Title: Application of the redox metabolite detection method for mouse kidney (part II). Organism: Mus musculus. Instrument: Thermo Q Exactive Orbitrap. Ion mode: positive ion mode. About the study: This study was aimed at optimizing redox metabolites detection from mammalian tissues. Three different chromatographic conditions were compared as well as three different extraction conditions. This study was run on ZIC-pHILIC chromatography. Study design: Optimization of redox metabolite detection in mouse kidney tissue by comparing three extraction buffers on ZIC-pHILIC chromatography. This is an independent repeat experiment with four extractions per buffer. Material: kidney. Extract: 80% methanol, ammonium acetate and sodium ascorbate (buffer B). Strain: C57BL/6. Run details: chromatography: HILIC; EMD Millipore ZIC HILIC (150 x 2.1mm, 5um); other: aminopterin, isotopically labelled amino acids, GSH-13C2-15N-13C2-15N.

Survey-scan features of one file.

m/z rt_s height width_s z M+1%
285.105 571 8.8e4 12 - -
368.029 571 8.3e4 13 - -
366.144 571 6.6e4 7 - -
517.430 571 6.3e4 12 - -
263.123 573 4.4e5 21 - -
76.022 573 3.3e5 15 - -
204.134 573 1.6e5 15 - -
681.121 573 1.5e5 12 - -
297.144 573 1.3e5 12 - -
172.097 573 7.8e4 10 - -
421.321 573 7.1e4 21 - -
141.138 573 6.9e4 16 - -
308.105 574 4.6e5 15 - -
384.115 574 3.1e5 13 - -
326.171 574 3.0e5 13 - -
288.119 574 2.0e5 19 - -
374.037 574 1.6e5 18 - -
675.104 574 1.5e5 10 - -
477.113 574 1.4e5 12 - -
515.073 574 1.2e5 9 - -
197.041 574 8.7e4 15 - -
408.162 574 8.4e4 6 - -
273.155 574 8.4e4 13 - -
317.149 574 7.9e4 12 - -
333.165 574 6.2e4 15 - -
148.053 576 5.4e5 9 - -
194.058 576 3.8e5 12 - -
363.169 576 2.8e5 15 - -
493.091 576 2.7e5 12 - -
361.100 576 2.4e5 18 - -
425.144 576 2.2e5 9 - -
148.051 576 2.1e5 13 - -
275.160 576 2.0e5 16 - -
347.102 576 1.3e5 22 - -
346.130 576 1.1e5 16 - -
226.180 576 1.0e5 25 - -
247.165 576 6.8e4 15 - -
499.095 576 6.8e4 7 - -
458.214 576 6.0e4 9 - -
203.223 576 4.7e4 18 - -
545.130 577 3.1e5 12 - -
567.112 577 2.5e5 10 - -
86.060 577 2.1e5 13 - -
461.189 577 1.7e5 16 - -
289.175 577 1.2e5 12 - -
249.096 577 1.1e5 13 - -
228.111 577 1.0e5 12 - -
214.180 577 8.5e4 18 - -
118.086 578 4.4e5 15 - -
523.147 578 3.5e5 10 1 17
152.049 578 2.6e5 15 - -
148.108 578 2.4e5 16 - -
226.038 578 2.0e5 15 - -
266.123 578 1.8e5 18 - -
176.055 578 1.6e5 25 - -
87.044 578 1.5e5 18 - -
314.182 578 1.5e5 15 - -
211.056 578 1.4e5 15 - -
471.104 578 1.3e5 12 - -
339.077 578 1.1e5 15 - -
178.131 578 1.0e5 35 - -
85.028 578 9.8e4 16 - -
192.024 580 5.0e5 16 - -
120.065 580 2.7e5 33 - -
317.083 580 2.1e5 10 - -
288.105 580 1.9e5 12 - -
337.089 580 1.9e5 16 - -
439.142 580 1.8e5 15 - -
301.150 580 1.7e5 21 - -
186.016 580 1.6e5 12 - -
255.134 580 1.6e5 22 - -
339.065 580 1.6e5 9 - -
110.057 580 1.4e5 15 - -
562.093 580 1.4e5 9 - -
100.076 580 1.3e5 32 - -
113.000 580 1.2e5 13 - -
101.060 580 1.0e5 46 - -
355.042 580 1.0e5 9 - -
198.112 580 6.9e4 22 - -
115.095 580 4.9e4 7 - -
347.085 581 3.9e5 12 - -
234.077 581 2.4e5 28 - -
227.034 581 1.8e5 13 - -
131.034 581 1.8e5 16 - -
480.114 581 1.8e5 9 - -
263.073 581 1.5e5 25 - -
568.185 581 1.5e5 18 - -
261.155 581 1.3e5 15 - -
407.080 581 1.3e5 9 - -
186.007 581 1.3e5 13 - -
347.156 581 1.3e5 16 - -
338.182 581 1.0e5 16 - -
310.175 581 9.4e4 13 - -
429.063 581 8.6e4 9 - -
200.184 581 7.1e4 24 - -
74.023 581 6.5e4 9 - -
260.027 583 4.3e5 13 - -
101.035 583 2.8e5 19 - -
118.057 583 2.4e5 15 - -
118.058 583 2.0e5 10 - -
